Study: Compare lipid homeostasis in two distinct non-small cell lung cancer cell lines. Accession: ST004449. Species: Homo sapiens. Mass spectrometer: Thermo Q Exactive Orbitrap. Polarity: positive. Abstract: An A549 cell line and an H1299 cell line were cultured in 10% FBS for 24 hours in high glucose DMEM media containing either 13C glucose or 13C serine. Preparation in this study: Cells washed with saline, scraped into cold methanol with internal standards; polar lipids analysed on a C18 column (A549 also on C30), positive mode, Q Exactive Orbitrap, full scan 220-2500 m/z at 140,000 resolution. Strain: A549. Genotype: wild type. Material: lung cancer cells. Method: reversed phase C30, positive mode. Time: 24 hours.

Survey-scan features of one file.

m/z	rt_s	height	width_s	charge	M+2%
251.062	1949	2.0e5	58	-	-
241.227	1950	2.0e5	5	-	-
424.211	1950	1.9e5	17	-	-
441.188	1951	1.9e5	26	-	-
952.890	1953	2.3e5	11	-	-
444.280	1953	1.9e5	26	-	-
393.267	1953	1.8e5	31	-	-
679.670	1954	2.3e5	5	-	-
730.572	1955	5.0e5	8	-	-
724.730	1955	2.6e5	28	-	-
643.604	1955	2.2e5	43	-	-
897.655	1955	2.2e5	6	-	-
812.707	1955	2.0e5	8	-	-
279.159	1956	2.6e5	51	-	-
643.578	1956	2.0e5	30	-	-
622.632	1956	2.7e5	76	-	-
723.708	1956	2.6e5	11	-	-
492.404	1956	2.4e5	29	-	-
680.580	1956	1.8e5	13	-	-
758.677	1957	9.3e5	423	-	-
558.421	1957	3.1e5	47	-	-
727.689	1957	2.5e5	8	-	-
210.205	1957	2.4e5	5	-	-
367.269	1957	2.2e5	16	-	-
651.640	1958	2.1e5	5	-	-
732.546	1958	2.1e5	5	-	-
493.479	1958	1.9e5	15	-	-
962.735	1959	2.6e5	31	-	-
433.330	1959	2.3e5	33	-	-
722.526	1960	2.5e5	25	-	-
1311.190	1960	2.5e5	28	-	-
786.744	1960	2.4e5	7	-	-
770.715	1960	1.8e5	8	-	-
739.746	1961	2.1e5	19	-	-
859.685	1961	2.1e5	10	-	-
363.253	1961	4.1e5	14	-	-
297.290	1962	1.9e5	71	-	-
1043.953	1963	7.3e5	551	-	-
715.633	1964	2.7e5	29	-	-
1000.874	1964	2.4e5	47	-	-
479.392	1964	2.2e5	19	-	-
367.269	1964	2.0e5	18	-	-
735.671	1964	1.9e5	11	-	-
326.262	1964	1.9e5	8	-	-
1246.162	1964	1.9e5	9	-	-
690.641	1965	2.3e5	92	-	-
763.704	1965	2.3e5	43	-	-
905.698	1965	2.3e5	64	-	-
756.698	1966	3.1e5	41	-	-
254.081	1966	2.6e5	44	-	-
998.923	1966	2.3e5	41	-	-
755.743	1967	2.1e5	18	-	-
695.644	1967	3.5e5	112	-	-
797.688	1967	3.3e5	8	-	-
786.709	1967	2.0e5	41	-	-
799.739	1967	1.8e5	7	-	-
450.358	1969	4.3e5	77	1	-
433.343	1970	2.4e5	40	-	-
802.736	1970	1.8e5	8	-	-
565.537	1971	1.9e5	25	-	-
726.611	1971	1.9e5	19	-	-
479.320	1972	2.8e5	6	-	-
297.082	1973	2.4e5	5	-	-
1041.929	1973	2.3e5	9	-	-
414.269	1973	2.0e5	20	-	-
388.220	1973	2.0e5	25	-	-
223.064	1973	1.9e5	8	-	-
730.571	1973	4.2e5	8	-	-
1057.968	1973	2.5e5	49	-	-
651.667	1973	2.3e5	53	-	-
651.641	1973	2.1e5	36	-	-
772.693	1974	2.6e5	18	-	-
525.470	1974	2.0e5	43	-	-
776.685	1975	2.2e5	25	-	-
554.348	1975	2.1e5	16	-	-
378.248	1976	3.3e5	46	-	-
801.727	1976	2.7e5	100	-	-
356.228	1976	2.6e5	30	-	-
732.547	1976	2.0e5	18	-	-
283.175	1976	2.0e5	32	-	-
427.209	1977	2.5e5	191	-	-
781.692	1977	2.5e5	55	-	-
719.675	1977	2.1e5	4	-	-
694.496	1978	2.6e5	65	-	-
519.405	1978	2.6e5	51	-	-
789.726	1978	1.9e5	10	-	-
481.444	1978	3.0e5	30	-	-
635.489	1978	2.2e5	14	-	-
726.689	1979	7.6e5	28	-	-
478.316	1980	7.5e5	436	-	-
952.888	1980	2.4e5	36	-	-
735.671	1980	1.9e5	14	-	-
790.587	1981	1.8e5	12	-	-
919.880	1982	2.3e5	20	-	-
697.589	1982	2.2e5	42	-	-
440.358	1983	2.2e5	13	-	-
674.506	1983	2.1e5	44	-	-
466.380	1983	1.9e5	88	-	-
680.580	1983	1.8e5	23	-	-
493.480	1983	1.8e5	19	-	-
724.729	1984	2.6e5	14	-	-
447.347	1985	3.5e5	64	-	-
734.696	1985	2.1e5	15	-	-
434.275	1986	4.0e5	37	-	-
479.392	1986	2.0e5	11	-	-
764.678	1988	2.7e5	21	-	-
548.427	1988	2.7e5	33	-	-
365.302	1988	2.1e5	39	-	-
710.517	1989	2.1e5	14	-	-
384.207	1989	2.0e5	93	-	-
613.566	1989	1.8e5	9	-	-
776.685	1990	2.9e5	8	-	-
539.312	1990	2.2e5	61	-	-
740.700	1992	6.5e5	48	-	-
1250.136	1992	2.7e5	29	-	-
433.330	1992	2.4e5	22	-	-
260.157	1992	2.0e5	29	-	-
1026.955	1993	3.5e5	33	-	-
519.907	1993	2.4e5	11	-	-
679.671	1993	2.1e5	21	-	-
408.285	1993	1.8e5	70	-	-
606.468	1994	3.4e5	16	-	-
815.780	1994	1.9e5	69	-	-
408.310	1994	1.9e5	34	-	-
859.685	1995	2.2e5	29	-	-
757.697	1995	2.5e5	27	-	-
679.672	1997	2.5e5	7	-	-
739.747	1998	2.0e5	25	-	-
279.093	1999	5.3e5	477	-	-
788.723	1999	3.2e5	72	-	-
635.490	1999	2.4e5	41	-	-
368.389	1999	2.2e5	45	-	-
847.655	1999	1.9e5	21	-	-
772.692	1999	1.9e5	4	-	-
815.735	1999	1.8e5	21	-	-
430.389	1999	1.8e5	46	-	-
1008.963	2000	2.6e5	25	-	-
741.704	2000	2.6e5	5	-	-
1311.189	2000	2.5e5	18	1	-
729.710	2000	2.0e5	9	-	-
577.447	2001	3.7e5	7	-	-
565.083	2001	3.7e5	24	-	-
519.907	2001	1.9e5	8	-	-
606.970	2001	1.8e5	18	-	-
648.649	2001	3.0e5	18	-	-
802.703	2001	2.7e5	46	-	-
789.726	2001	2.1e5	20	-	-
518.259	2001	1.9e5	17	-	-
786.744	2003	2.4e5	82	-	-
555.252	2003	2.1e5	5	-	-
674.505	2005	2.3e5	26	-	-
905.698	2005	1.8e5	24	-	-
399.347	2005	1.8e5	8	-	-
705.633	2006	8.9e5	525	-	-
1005.857	2006	8.5e5	83	1	-
695.643	2006	2.8e5	16	-	-
651.640	2006	1.9e5	9	-	-
646.633	2007	3.6e5	8	-	-
519.405	2007	2.6e5	30	-	-
577.949	2007	1.9e5	6	-	-
709.613	2008	4.5e5	49	-	-
720.511	2008	2.0e5	12	-	-
1031.943	2009	4.3e5	106	-	-
490.385	2009	2.4e5	20	-	-
679.668	2010	2.0e5	24	-	-
830.770	2011	2.7e5	17	-	-
1007.864	2012	2.7e5	49	-	-
651.667	2012	1.9e5	32	-	-
461.193	2012	2.6e5	31	-	-
732.546	2012	1.9e5	24	-	-
369.383	2013	9.1e5	463	-	-
411.047	2013	4.8e5	44	1	-
773.692	2014	2.4e5	31	-	-
715.633	2014	2.2e5	13	-	-
724.730	2014	2.1e5	24	-	-
440.358	2014	2.0e5	35	-	-
409.198	2016	2.3e5	20	-	-
720.512	2016	2.0e5	11	-	-
998.923	2016	1.9e5	13	-	-
847.654	2016	1.8e5	24	-	-
763.704	2017	2.8e5	5	-	-
695.643	2017	1.9e5	13	-	-
577.949	2018	2.1e5	4	-	-
720.608	2019	4.4e5	52	1	-
548.928	2019	1.8e5	28	-	-
1023.836	2019	1.8e5	12	-	-
399.178	2020	4.3e5	95	-	-
851.620	2020	2.2e5	52	-	-
754.739	2021	4.3e5	60	-	-
763.703	2022	1.8e5	27	-	-
751.633	2024	2.2e5	25	-	-
442.301	2025	1.9e5	57	-	-
370.387	2026	3.5e5	3	-	-
484.271	2026	2.3e5	44	-	-
772.692	2026	2.2e5	47	-	-
1021.831	2027	4.1e5	75	-	-
441.297	2029	3.8e5	90	-	-
551.241	2029	3.0e5	27	-	-
755.742	2029	2.7e5	38	-	-
437.345	2029	2.5e5	16	-	-
518.259	2029	2.4e5	31	-	-
777.719	2029	2.2e5	27	-	-
797.688	2029	1.9e5	19	-	-
1044.954	2032	2.3e5	29	-	-
383.204	2034	8.0e5	270	-	-
719.607	2034	7.1e5	84	-	-
517.256	2034	5.3e5	105	-	-
679.576	2034	4.4e5	80	1	-
1022.834	2034	3.5e5	34	-	-
705.591	2034	2.2e5	44	-	-
645.629	2035	5.1e5	7	-	-
443.183	2036	3.5e5	70	-	-
715.634	2036	2.2e5	33	-	-
425.214	2037	4.0e5	65	-	-
897.655	2038	2.6e5	37	-	-
726.611	2038	2.5e5	74	-	-
1008.964	2038	2.1e5	51	-	-
726.711	2039	1.1e6	70	1	-
881.660	2039	1.8e5	40	-	-
710.517	2041	2.3e5	74	-	-
789.612	2041	2.0e5	58	-	-
230.063	2041	1.9e5	41	-	-
441.188	2042	2.7e5	54	-	-
716.692	2047	2.9e5	82	-	-
796.712	2047	1.8e5	8	-	-
567.215	2048	3.5e5	66	-	-
755.569	2053	3.1e5	79	-	-
477.167	2055	2.0e5	24	-	-
533.230	2056	6.2e5	74	1	-
483.271	2056	2.8e5	38	-	-
216.923	2056	1.8e5	25	-	-
457.271	2059	3.0e5	33	-	-
695.548	2059	2.6e5	52	-	-
764.678	2060	2.6e5	46	-	-
799.739	2061	2.3e5	52	-	-
459.157	2062	2.0e5	51	-	-
742.579	2063	2.8e5	75	-	-
467.262	2071	2.3e5	22	-	-
499.246	2077	2.5e5	16	-	-
226.951	2081	3.6e5	53	-	-
382.316	2084	3.5e5	92	-	-
242.925	2084	2.0e5	51	-	-
815.735	2084	3.0e5	24	-	-
791.735	2087	2.8e5	54	1	-
789.721	2089	2.7e5	23	-	-
812.706	2089	2.6e5	24	-	-
701.619	2095	2.0e5	1	1	-
223.059	2150	1.9e5	4	-	-
